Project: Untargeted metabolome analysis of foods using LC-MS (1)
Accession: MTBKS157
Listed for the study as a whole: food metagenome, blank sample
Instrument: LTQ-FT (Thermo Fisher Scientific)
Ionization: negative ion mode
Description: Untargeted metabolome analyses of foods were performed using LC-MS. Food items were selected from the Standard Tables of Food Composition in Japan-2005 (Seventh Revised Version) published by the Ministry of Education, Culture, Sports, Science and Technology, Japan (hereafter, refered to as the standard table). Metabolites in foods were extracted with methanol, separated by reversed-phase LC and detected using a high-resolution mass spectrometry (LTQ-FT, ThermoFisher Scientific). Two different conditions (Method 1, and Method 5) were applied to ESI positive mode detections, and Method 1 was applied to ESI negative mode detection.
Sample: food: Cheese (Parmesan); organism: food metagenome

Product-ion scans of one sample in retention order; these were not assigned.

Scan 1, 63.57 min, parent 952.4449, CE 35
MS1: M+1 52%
[311.2923[1]  349.3171[3]  393.2303[6]  415.3601[2]  487.4525[3]  690.3878[1]  708.4316[20]  709.4684[9]  805.5094[1]  823.4418[100]  824.4518[48]  890.4138[3]  891.5168[3]  908.4603[4]  909.5198[2]  934.4293[29]  935.5098[12]]

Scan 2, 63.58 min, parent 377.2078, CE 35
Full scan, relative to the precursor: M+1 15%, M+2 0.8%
[129.9822[7]  146.9074[13]  163.9759[100]  167.9206[1]  194.0758[4]  211.1179[6]  212.1231[11]  219.2388[9]  228.1318[8]  229.1256[8]  246.1556[10]  260.2251[3]  263.2325[3]  315.3209[5]  331.3120[1]  332.7112[2]  333.3497[34]  359.2662[4]]

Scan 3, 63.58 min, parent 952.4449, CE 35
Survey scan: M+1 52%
[350.2579[2]  393.2711[3]  394.1154[3]  482.4277[1]  487.3800[2]  488.4678[1]  558.4758[1]  659.4583[1]  708.5775[10]  709.4202[13]  710.4680[7]  806.2628[1]  823.4297[13]  824.4526[100]  825.5247[44]  847.5294[1]  891.5557[3]  892.5286[2]  909.6161[5]  910.7224[2]  935.4177[29]  936.4297[11]]

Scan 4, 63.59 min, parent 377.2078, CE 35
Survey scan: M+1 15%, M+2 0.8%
[130.0242[10]  146.9571[14]  148.0661[4]  164.0504[100]  165.1029[25]  168.1055[3]  194.1517[6]  195.1302[3]  211.1848[8]  212.1887[15]  213.1588[3]  219.0977[7]  228.2058[4]  229.2701[8]  230.2354[3]  246.0064[9]  247.1224[4]  260.0677[4]  263.1901[4]  316.3327[3]  333.2939[25]  334.2778[17]]

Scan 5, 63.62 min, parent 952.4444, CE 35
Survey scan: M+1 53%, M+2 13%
[311.1019[1]  349.3638[2]  393.1795[4]  394.3242[2]  415.4249[1]  487.5125[1]  488.4787[2]  691.4131[1]  708.4061[5]  709.4268[21]  710.3458[7]  806.5034[1]  823.6879[21]  824.4730[100]  825.4310[36]  891.4722[5]  892.4241[1]  909.5125[4]  910.5538[3]  935.4113[34]  936.4838[11]]

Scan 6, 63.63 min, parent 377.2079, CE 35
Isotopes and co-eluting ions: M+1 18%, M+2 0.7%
[129.9811[10]  147.0076[15]  147.9916[5]  163.9840[100]  165.0663[25]  194.0816[7]  195.0284[3]  211.1626[6]  212.1846[12]  213.1732[3]  219.2052[6]  220.1297[4]  228.2653[5]  229.2463[11]  230.2204[4]  246.2636[7]  247.1573[5]  260.1078[5]  261.2328[3]  263.0851[3]  333.3015[24]  334.3888[15]]

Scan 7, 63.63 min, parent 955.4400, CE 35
[351.3924[2]  393.2197[4]  394.3208[3]  416.1634[2]  561.4490[2]  666.6270[2]  708.7117[3]  709.4473[8]  710.4641[22]  711.4355[10]  806.8207[5]  824.5075[41]  825.5367[100]  826.4648[52]  892.1925[5]  893.4081[7]  910.5945[5]  911.4870[6]  915.0291[3]  915.7411[2]  936.3735[34]  937.4365[19]]

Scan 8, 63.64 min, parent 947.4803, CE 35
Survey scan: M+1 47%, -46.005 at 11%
[306.2278[100]  402.2584[12]  439.3128[11]  468.2202[6]  634.1107[25]  640.6487[18]  646.8696[5]  671.7841[11]  710.4929[11]  741.1386[4]  857.6658[22]  881.7112[8]  887.0153[32]  903.6337[56]  905.3740[12]  919.9894[30]  929.7830[6]]

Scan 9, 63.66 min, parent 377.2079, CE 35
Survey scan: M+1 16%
[130.0229[7]  147.0344[12]  147.9215[2]  164.0083[100]  165.0917[23]  194.0628[4]  211.1901[6]  212.0980[14]  213.2199[3]  219.1754[6]  220.2283[3]  228.1302[3]  229.1428[8]  230.2668[4]  242.1070[3]  246.1231[10]  260.2160[10]  261.1383[6]  263.0727[6]  264.1242[3]  333.2318[23]  334.4017[12]]

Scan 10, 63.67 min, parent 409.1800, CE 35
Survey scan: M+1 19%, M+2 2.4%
[130.0699[11]  146.9904[11]  157.9966[2]  164.0689[66]  165.0013[4]  185.9581[2]  212.1189[4]  226.0883[3]  234.1055[5]  243.1809[5]  244.1551[52]  251.1449[4]  260.1880[22]  261.2057[15]  278.1717[100]  295.2162[7]  317.1924[2]  347.3272[10]  361.2567[2]  365.2307[41]  390.4133[7]  391.4110[5]]

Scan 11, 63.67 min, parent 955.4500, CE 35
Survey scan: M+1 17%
[393.0881[2]  394.2317[4]  414.8898[4]  443.3869[2]  488.3775[2]  667.7059[3]  692.4655[2]  693.5080[3]  708.3020[4]  709.4923[19]  710.4190[17]  711.5724[9]  823.7271[9]  824.5648[22]  825.4709[100]  826.5037[58]  892.4459[3]  893.3541[7]  910.4706[6]  911.5810[4]  936.2481[30]  937.5187[30]]

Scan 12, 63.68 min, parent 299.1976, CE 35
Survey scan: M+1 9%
[108.9126[6]  127.0199[35]  127.8444[4]  145.0484[27]  237.2036[15]  255.2532[15]  255.9170[2]  263.0518[1]  271.0906[6]  281.2688[100]  282.3142[2]  283.1872[3]  284.1962[2]]

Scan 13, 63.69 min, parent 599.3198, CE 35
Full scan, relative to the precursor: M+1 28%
[223.2394[1]  241.0702[33]  242.0289[2]  283.2856[100]  284.3297[13]  315.1859[39]  316.1217[3]  419.3345[56]  420.3120[5]  426.4319[2]  473.9067[2]  537.8999[2]  538.5660[3]  554.3937[2]  556.3709[1]  562.1217[1]  564.1136[2]  567.9644[2]  581.5129[3]  582.3577[7]]

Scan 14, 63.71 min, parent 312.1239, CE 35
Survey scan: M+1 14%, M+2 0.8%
[146.0045[16]  146.9773[12]  148.1140[1]  149.0826[1]  164.0876[25]  176.0261[50]  183.1203[3]  203.0688[1]  250.1105[100]  268.0699[6]  293.2319[2]  294.1514[12]]

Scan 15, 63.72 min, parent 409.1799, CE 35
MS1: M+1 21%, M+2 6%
[130.0782[12]  147.0407[12]  148.0850[4]  163.9649[79]  186.0918[8]  212.1147[3]  226.1733[7]  234.0219[4]  242.2253[5]  244.0011[66]  251.1994[4]  260.0290[25]  261.1483[25]  273.1685[3]  278.1279[100]  295.1550[11]  317.0582[4]  347.2962[12]  361.2374[5]  365.2720[47]  390.6833[3]  391.3016[8]]

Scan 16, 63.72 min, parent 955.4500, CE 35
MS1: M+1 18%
[393.3550[3]  394.2413[9]  416.2350[3]  482.4055[2]  489.4241[3]  563.4467[2]  708.5181[8]  709.4548[9]  710.4364[17]  711.4912[15]  823.9157[7]  824.7733[39]  825.4893[100]  826.4243[74]  858.2486[2]  892.6559[3]  893.8152[3]  909.3662[2]  910.6804[2]  911.4783[6]  936.3882[29]  937.5256[29]]

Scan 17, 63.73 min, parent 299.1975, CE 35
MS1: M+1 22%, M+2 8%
[108.9879[2]  126.9830[43]  128.0737[3]  145.0059[38]  211.2292[1]  237.2083[15]  253.1871[2]  255.2522[30]  262.7536[2]  271.1424[5]  272.0541[1]  281.2620[100]  282.1761[2]  283.1673[4]]

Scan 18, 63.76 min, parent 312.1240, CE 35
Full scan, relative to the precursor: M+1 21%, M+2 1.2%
[145.9955[14]  147.0242[13]  148.9670[1]  164.0160[22]  175.9735[49]  183.0269[6]  184.0458[2]  250.1402[100]  268.1555[4]  293.1377[3]  294.2191[11]]

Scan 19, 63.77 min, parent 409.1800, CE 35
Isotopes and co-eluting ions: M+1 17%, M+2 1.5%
[130.0173[11]  147.0295[15]  147.9397[7]  164.0686[100]  165.0049[4]  186.0822[4]  213.2495[2]  225.8098[5]  241.9731[4]  244.0156[76]  251.1681[3]  260.1371[15]  261.2122[21]  273.2557[3]  278.0887[81]  295.1920[14]  317.3694[3]  347.3207[9]  361.4319[7]  363.0406[4]  365.3151[80]  391.0983[14]]

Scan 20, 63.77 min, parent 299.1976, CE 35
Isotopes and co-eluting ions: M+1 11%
[109.0092[2]  126.9524[44]  127.9099[3]  145.0524[26]  150.9812[2]  200.8801[1]  237.2854[18]  239.2334[2]  253.2720[5]  255.2886[18]  256.2944[2]  260.9231[1]  263.0243[5]  271.1384[6]  281.2374[100]  282.2403[5]  283.1864[2]  284.1404[1]]

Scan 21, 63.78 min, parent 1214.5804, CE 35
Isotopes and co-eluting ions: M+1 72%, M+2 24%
[374.2616[7]  409.4988[2]  445.3593[2]  489.3430[3]  590.3845[1]  594.3695[2]  715.6282[1]  724.4626[3]  733.2277[7]  820.0967[1]  838.5402[17]  839.4000[2]  903.2977[1]  950.5010[4]  967.7548[2]  968.5803[2]  1005.6069[25]  1049.5591[18]  1152.6689[10]  1169.6228[2]  1192.0610[2]  1196.4692[100]]

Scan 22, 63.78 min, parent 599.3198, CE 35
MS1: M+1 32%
[222.9989[2]  241.0247[34]  283.3235[100]  315.0859[40]  316.0196[5]  333.2505[2]  419.3287[47]  420.3022[6]  437.2400[1]  470.0310[1]  479.7889[3]  511.9406[2]  559.0450[1]  562.8984[1]  564.0347[2]  582.3459[3]]

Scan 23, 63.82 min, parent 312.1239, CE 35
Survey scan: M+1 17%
[118.1305[1]  145.9351[13]  147.0685[14]  164.0561[18]  176.0829[53]  183.0429[8]  197.0747[1]  203.1273[2]  250.1959[100]  266.3330[1]  267.2060[3]  268.0837[6]  294.2694[7]]

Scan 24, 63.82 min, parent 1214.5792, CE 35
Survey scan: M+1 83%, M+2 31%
[374.2858[6]  409.1516[2]  489.4254[2]  594.5427[2]  724.4916[4]  733.6119[8]  786.4773[1]  804.5744[3]  820.4869[2]  838.5157[21]  839.5182[5]  934.4445[2]  950.4261[2]  961.6382[4]  1005.6094[35]  1031.5344[2]  1049.3633[20]  1053.7104[2]  1152.4668[6]  1178.3761[2]  1196.0068[6]  1196.6072[100]]

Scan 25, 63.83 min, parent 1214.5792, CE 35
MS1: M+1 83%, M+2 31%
[374.1916[9]  489.3400[3]  715.3436[4]  724.5004[4]  733.3655[14]  734.4451[4]  804.3547[4]  838.3901[17]  839.4647[16]  840.4153[5]  950.5215[4]  961.4133[2]  968.5602[5]  1005.4773[42]  1006.5430[13]  1032.5967[2]  1049.4166[24]  1050.4673[11]  1152.5793[7]  1153.6050[6]  1196.5498[100]  1197.5590[67]]

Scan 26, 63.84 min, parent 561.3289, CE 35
[201.0699[70]  216.2275[21]  217.1550[19]  235.1311[97]  236.1705[13]  259.2433[15]  263.3285[14]  342.0654[31]  348.1613[55]  411.2494[14]  425.3994[18]  428.3239[21]  429.4885[24]  430.2612[23]  445.4532[27]  489.5080[18]  501.5663[23]  515.3367[23]  517.2832[100]  518.3064[16]  525.3096[39]  543.8115[14]]

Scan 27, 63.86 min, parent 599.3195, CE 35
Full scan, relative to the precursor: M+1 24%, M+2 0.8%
[223.1370[2]  241.0969[35]  283.3007[100]  284.3254[4]  315.0852[32]  333.2094[1]  419.3177[29]  511.2348[4]  519.1768[3]  536.3572[2]  538.3459[2]  563.2523[1]  564.1768[1]  581.3434[7]]

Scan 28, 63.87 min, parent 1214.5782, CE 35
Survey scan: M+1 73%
[374.2954[8]  409.0322[2]  415.3019[2]  471.4056[1]  489.3526[3]  524.2445[1]  724.3475[4]  733.5621[6]  804.4532[1]  820.3873[4]  838.4883[17]  839.5433[9]  890.6356[1]  934.3356[1]  961.4698[5]  968.5341[2]  1005.5602[28]  1031.5466[2]  1049.4988[22]  1152.6421[5]  1196.5801[100]]

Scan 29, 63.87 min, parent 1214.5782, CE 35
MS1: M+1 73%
[374.3926[6]  409.0907[4]  489.2990[5]  715.4502[3]  724.3918[5]  733.4592[18]  734.5044[4]  820.5975[5]  838.4341[23]  839.5186[18]  840.5178[7]  903.2501[3]  961.6987[4]  1005.5322[29]  1006.5247[17]  1049.4325[26]  1050.4634[15]  1152.6642[4]  1153.5664[5]  1193.5859[3]  1196.5248[100]  1197.6604[84]]

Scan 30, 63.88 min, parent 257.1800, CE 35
[100.9435[3]  112.9530[7]  115.0207[2]  125.0777[1]  128.8687[2]  139.0159[46]  141.1791[3]  143.1255[2]  175.0725[2]  183.2194[5]  185.0852[5]  195.1880[28]  197.2422[3]  199.1001[2]  211.1331[14]  213.2628[37]  220.9020[5]  221.7634[2]  225.2315[2]  237.1686[4]  239.2221[100]  241.0432[7]]

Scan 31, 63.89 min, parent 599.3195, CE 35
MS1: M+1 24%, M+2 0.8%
[222.8241[5]  240.9994[37]  242.0151[1]  283.2972[100]  315.1390[30]  316.0863[7]  414.4976[1]  419.3426[43]  420.3559[5]  437.5010[1]  450.1905[2]  520.4267[1]  537.6434[1]  554.1367[2]  556.5612[1]  562.1698[2]  563.5091[2]  564.2571[2]  580.7980[1]  581.5324[3]  582.3634[2]]

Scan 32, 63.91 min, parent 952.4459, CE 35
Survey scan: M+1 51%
[349.2051[3]  393.2151[4]  415.3858[2]  481.2861[2]  487.2811[2]  657.5169[2]  708.3663[21]  805.6185[1]  823.4362[100]  890.4780[3]  908.6256[6]  934.3738[24]]

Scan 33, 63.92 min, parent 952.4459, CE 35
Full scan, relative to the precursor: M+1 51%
[293.8442[2]  311.3629[2]  349.1697[4]  350.3394[2]  393.2148[5]  394.1945[3]  414.6537[2]  415.4909[2]  416.3601[1]  558.4916[2]  690.2126[2]  691.2933[2]  708.4641[13]  709.4691[20]  823.4357[78]  824.5461[100]  890.3719[3]  891.6041[4]  908.4484[2]  909.6332[9]  934.4349[16]  935.4207[26]]

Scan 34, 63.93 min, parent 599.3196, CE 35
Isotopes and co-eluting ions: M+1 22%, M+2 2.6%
[222.9373[3]  241.0937[39]  283.2958[100]  307.9127[1]  315.0717[38]  341.2620[2]  374.4294[1]  406.9819[1]  419.3493[45]  469.1468[1]  502.5480[2]  511.0593[2]  516.1501[1]  536.3799[2]  552.8766[2]  555.7713[2]  579.2961[1]  581.1998[7]]

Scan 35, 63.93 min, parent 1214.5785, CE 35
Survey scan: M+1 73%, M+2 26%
[374.1873[7]  409.2062[4]  471.4739[3]  489.2657[5]  715.3691[4]  724.4935[6]  733.5367[11]  820.5038[4]  838.4949[21]  839.3502[22]  840.4741[6]  903.4834[3]  961.6140[3]  967.6920[3]  1005.5353[35]  1006.4929[20]  1049.5310[26]  1050.5688[13]  1152.6636[3]  1153.5839[5]  1196.5056[100]  1197.6252[84]]

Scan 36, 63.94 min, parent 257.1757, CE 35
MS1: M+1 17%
[75.0830[2]  84.9907[3]  99.0211[3]  101.0235[2]  113.0320[10]  114.9237[4]  128.9869[1]  139.0938[27]  140.9984[2]  177.2093[2]  183.2201[5]  185.1705[6]  193.0736[2]  195.1652[34]  197.0657[1]  211.2255[10]  213.2050[48]  221.0928[6]  221.9163[1]  237.2708[7]  239.2356[100]  241.2103[6]]

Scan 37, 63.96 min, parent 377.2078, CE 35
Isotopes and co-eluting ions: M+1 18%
[116.0252[18]  130.0426[2]  147.0235[2]  164.0737[9]  174.1102[1]  202.1366[2]  216.2452[1]  219.1284[1]  229.2151[3]  242.2072[23]  246.2090[2]  260.1243[100]  263.1154[3]  297.1556[1]  315.2346[6]  333.2825[7]  359.2284[3]]

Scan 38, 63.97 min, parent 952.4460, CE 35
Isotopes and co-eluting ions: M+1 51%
[349.1848[1]  393.2681[3]  415.3360[4]  481.3809[1]  482.3229[2]  487.3097[2]  558.4473[1]  626.2110[2]  657.3539[1]  659.5273[1]  707.4315[2]  708.4852[26]  787.4281[1]  791.3549[1]  805.6353[2]  823.4128[100]  824.2259[1]  890.5916[2]  908.7325[5]  934.4819[31]]

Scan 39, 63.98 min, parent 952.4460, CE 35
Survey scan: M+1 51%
[294.3682[1]  393.2343[8]  394.4199[2]  415.4380[3]  416.4484[1]  439.3345[3]  482.4188[2]  487.3759[2]  604.6695[3]  690.5341[3]  691.2020[2]  708.4175[17]  709.3464[8]  771.5380[1]  775.4589[1]  823.4111[91]  824.5357[100]  847.6448[3]  891.4516[1]  909.6498[6]  934.5007[14]  935.5564[27]]

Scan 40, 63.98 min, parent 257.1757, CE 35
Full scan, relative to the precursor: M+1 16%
[84.9061[2]  99.1264[1]  100.9954[1]  113.0038[11]  115.0380[1]  128.9581[3]  139.0222[30]  140.9594[2]  167.0745[2]  177.1694[1]  179.1553[1]  182.9867[6]  185.0910[6]  193.2104[2]  195.1775[34]  197.1938[3]  211.2703[14]  213.2093[39]  218.8325[1]  237.2435[9]  239.1420[100]  241.1699[10]]

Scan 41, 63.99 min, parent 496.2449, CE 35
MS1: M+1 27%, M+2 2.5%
[146.9742[4]  164.0189[14]  235.0667[4]  236.2163[6]  242.1667[96]  259.2864[7]  276.1847[100]  277.2176[22]  287.2969[3]  321.3009[4]  348.3078[6]  363.4264[17]  380.3578[4]  409.2227[4]  416.3578[4]  424.4129[7]  434.5268[4]  452.4088[23]  458.1263[7]  460.1960[13]  478.0333[6]  479.0384[5]]

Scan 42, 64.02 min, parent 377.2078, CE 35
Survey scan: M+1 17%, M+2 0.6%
[116.0021[16]  130.0438[2]  147.0218[2]  164.0857[7]  173.9066[1]  202.2025[1]  212.1715[1]  215.9920[2]  242.1316[24]  246.1205[5]  260.1137[100]  263.1728[5]  297.1534[3]  315.3100[5]  333.2909[3]  359.1517[3]]

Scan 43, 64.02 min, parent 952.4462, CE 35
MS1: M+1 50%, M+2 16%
[311.2335[1]  393.0837[1]  415.2886[1]  659.5934[1]  690.4052[1]  708.5032[14]  823.4371[100]  890.2659[2]  908.4818[4]  916.5073[1]  928.8199[2]  934.3376[20]]

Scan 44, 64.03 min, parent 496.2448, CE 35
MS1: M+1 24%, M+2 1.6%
[147.0509[3]  164.1075[10]  231.9994[7]  233.2614[3]  235.0918[4]  236.0601[4]  242.1812[64]  259.2870[4]  276.1380[100]  277.2087[20]  293.3325[4]  321.2039[8]  348.1967[3]  363.3176[12]  365.1402[3]  407.4601[4]  409.4764[3]  416.3410[4]  424.1770[3]  452.3185[12]  458.1481[13]  460.2176[22]]

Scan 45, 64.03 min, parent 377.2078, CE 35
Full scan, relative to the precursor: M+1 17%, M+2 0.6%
[115.9976[31]  117.0469[4]  130.0054[3]  164.0379[7]  165.0156[5]  203.0485[3]  217.2332[2]  229.2517[5]  242.0918[17]  243.1141[15]  246.1929[5]  260.0870[100]  261.1938[77]  263.1862[4]  264.2279[5]  298.2507[3]  316.2870[8]  333.3317[2]  334.3395[6]  342.0921[2]  359.1101[3]  360.3099[3]]

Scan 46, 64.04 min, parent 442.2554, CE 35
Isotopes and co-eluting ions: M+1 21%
[323.0580[1]  341.3246[10]  354.2047[2]  370.2146[2]  396.0062[1]  398.2943[100]  399.1695[1]  406.2232[8]  424.3202[2]]

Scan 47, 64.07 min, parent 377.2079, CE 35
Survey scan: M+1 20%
[115.9475[18]  130.0899[2]  164.0340[7]  202.1005[3]  216.0523[2]  228.1957[2]  229.2784[3]  242.0829[24]  246.1684[7]  260.1070[100]  263.2067[3]  297.1897[3]  315.3027[7]  333.2097[4]  359.3211[4]]

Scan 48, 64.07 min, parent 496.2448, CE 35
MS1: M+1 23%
[163.9639[18]  214.1780[4]  218.2073[4]  235.1372[7]  242.2238[100]  259.1298[7]  272.2099[4]  276.2364[87]  277.2836[16]  311.2725[11]  321.3680[7]  363.3092[25]  380.3486[6]  407.3577[5]  424.3065[15]  449.8450[6]  452.3354[25]  458.1704[8]  460.3097[26]  477.6597[7]  478.5125[8]  479.2094[4]]

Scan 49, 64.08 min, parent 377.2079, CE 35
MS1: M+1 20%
[115.9983[30]  117.0555[2]  130.1661[6]  164.0944[11]  212.1700[3]  216.1942[4]  217.1801[2]  229.1398[5]  230.2499[2]  242.2325[18]  243.1885[18]  246.1070[4]  246.9968[3]  260.1077[100]  261.1681[61]  263.1587[7]  298.2470[2]  299.1123[4]  316.2590[5]  334.1545[8]  342.0000[5]  359.8515[3]]

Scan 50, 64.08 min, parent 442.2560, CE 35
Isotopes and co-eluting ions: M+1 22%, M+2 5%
[241.2899[1]  341.2294[10]  354.3327[1]  398.3121[100]  405.6623[1]  406.2721[8]  424.3051[2]]

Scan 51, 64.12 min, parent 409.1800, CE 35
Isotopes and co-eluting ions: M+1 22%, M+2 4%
[130.0541[5]  146.9053[5]  148.0409[76]  164.0776[9]  186.0099[6]  225.8729[3]  230.1383[6]  234.2232[10]  242.0993[31]  244.1517[7]  260.1127[100]  261.1423[4]  278.1389[10]  295.2080[12]  317.1605[7]  332.0767[5]  347.2276[10]  361.2527[22]  365.3023[32]  372.9006[5]  390.1707[5]  391.2867[6]]

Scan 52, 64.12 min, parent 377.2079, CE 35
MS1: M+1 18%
[116.0226[32]  117.0670[7]  146.9859[3]  164.1355[11]  164.9717[4]  201.9484[3]  242.2064[23]  243.1844[14]  246.2060[7]  247.0415[5]  260.1541[100]  261.1907[56]  263.1914[3]  264.1824[5]  299.0949[4]  315.2433[3]  316.3741[4]  334.2350[5]  342.2566[6]  343.1918[4]  359.1896[5]  360.1398[3]]

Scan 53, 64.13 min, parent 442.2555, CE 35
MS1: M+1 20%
[229.0999[1]  310.9915[1]  313.3451[1]  341.3398[8]  398.2960[100]  406.1591[10]  424.6753[1]]

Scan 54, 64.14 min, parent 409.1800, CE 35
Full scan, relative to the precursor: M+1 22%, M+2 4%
[146.9079[6]  147.9893[84]  149.0208[23]  163.9339[8]  225.9428[6]  234.1679[10]  242.0455[15]  243.1972[22]  244.1496[29]  251.8429[12]  260.1270[100]  261.1954[71]  277.8642[11]  295.2318[6]  317.3256[5]  348.0175[10]  361.2551[8]  362.2538[10]  366.4080[13]  372.0949[8]  374.2875[11]  391.4109[11]]

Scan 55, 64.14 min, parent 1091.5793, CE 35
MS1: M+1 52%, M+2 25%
[410.2853[3]  573.5439[3]  575.4437[5]  585.3319[2]  644.4548[3]  733.7078[2]  736.4853[2]  796.5958[3]  813.9850[6]  814.6256[100]  834.7026[4]  849.5166[14]  882.3540[2]  916.6552[2]  932.1948[4]  945.6558[2]  960.4141[8]  1011.3362[2]  1029.5994[17]  1047.7480[3]  1069.0093[4]  1073.5623[32]]

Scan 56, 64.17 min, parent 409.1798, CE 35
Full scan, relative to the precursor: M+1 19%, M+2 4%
[116.1010[2]  148.0007[60]  164.0648[6]  185.9660[3]  230.1061[5]  234.1182[11]  242.1227[35]  244.1173[12]  247.1194[1]  260.1432[100]  261.1642[3]  262.1166[5]  278.0167[6]  295.2020[15]  310.9401[2]  329.3816[1]  347.3164[4]  361.2976[19]  363.3341[2]  365.2852[39]  371.9900[2]  391.2726[4]]

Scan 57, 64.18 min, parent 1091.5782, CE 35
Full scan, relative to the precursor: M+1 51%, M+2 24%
[575.5186[6]  585.4379[1]  686.5681[5]  753.3807[2]  768.4991[1]  790.6091[2]  796.5602[2]  814.5027[100]  849.6635[11]  870.6797[3]  916.6565[2]  945.3215[2]  946.7769[2]  960.7883[7]  1011.3972[2]  1029.6653[22]  1046.9736[3]  1047.7366[2]  1073.5476[23]]

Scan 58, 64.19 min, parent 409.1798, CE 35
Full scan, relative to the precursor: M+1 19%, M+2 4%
[148.0335[100]  148.9892[15]  152.9659[6]  241.0432[10]  241.9880[7]  243.1461[14]  244.2804[8]  260.1165[90]  261.2232[70]  263.0763[14]  277.9849[7]  295.2747[12]  296.0018[16]  348.2286[9]  361.2736[5]  362.2629[25]  363.9084[9]  365.3323[15]  366.2949[30]  374.1707[34]  391.1028[10]  392.1657[16]]

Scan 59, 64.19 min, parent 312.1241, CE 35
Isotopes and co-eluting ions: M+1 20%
[125.1348[1]  146.0402[13]  146.9030[5]  163.9751[22]  176.0915[41]  183.0082[12]  183.9939[5]  185.1217[2]  197.1588[3]  249.1632[2]  250.1667[100]  256.0580[2]  265.9670[1]  267.8001[5]  275.7617[2]  293.2900[12]  294.2689[23]  295.1200[3]]

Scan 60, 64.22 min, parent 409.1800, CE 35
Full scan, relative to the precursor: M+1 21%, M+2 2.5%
[130.1130[2]  148.0242[44]  164.0519[4]  229.9915[2]  234.1403[16]  242.1417[19]  244.1126[5]  251.2596[3]  260.1646[100]  278.2542[4]  289.0633[3]  295.1779[8]  313.0172[3]  317.3644[8]  347.2950[5]  359.1814[2]  361.2314[15]  363.0717[4]  364.7158[3]  365.3633[19]  373.1727[2]  391.2333[10]]

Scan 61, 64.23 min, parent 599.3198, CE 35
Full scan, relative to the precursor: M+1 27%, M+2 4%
[223.0690[5]  240.9911[34]  242.1640[2]  283.3394[100]  315.0972[44]  316.1574[3]  333.2230[3]  419.2990[44]  420.2441[10]  437.6555[1]  483.6550[1]  564.0980[4]  581.3376[2]  582.0432[3]]

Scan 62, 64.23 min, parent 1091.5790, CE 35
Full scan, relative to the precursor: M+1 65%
[369.3696[2]  573.5084[2]  575.5070[8]  669.5807[1]  686.4368[4]  736.3793[3]  753.5355[3]  796.5920[2]  814.4557[100]  815.5120[2]  834.4729[2]  849.4734[11]  870.5463[2]  920.6489[2]  923.7549[1]  932.5470[6]  960.6995[3]  992.2230[2]  1011.5125[1]  1029.4736[16]  1047.5068[6]  1073.5975[32]]

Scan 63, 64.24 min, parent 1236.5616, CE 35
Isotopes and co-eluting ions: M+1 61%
[484.5437[1]  569.3348[4]  613.2467[27]  837.1346[1]  926.7527[2]  929.5067[100]  1068.7200[2]  1097.6346[3]  1175.0155[3]  1192.0927[21]  1192.7932[13]  1214.2168[38]  1217.5829[2]  1218.6918[2]]
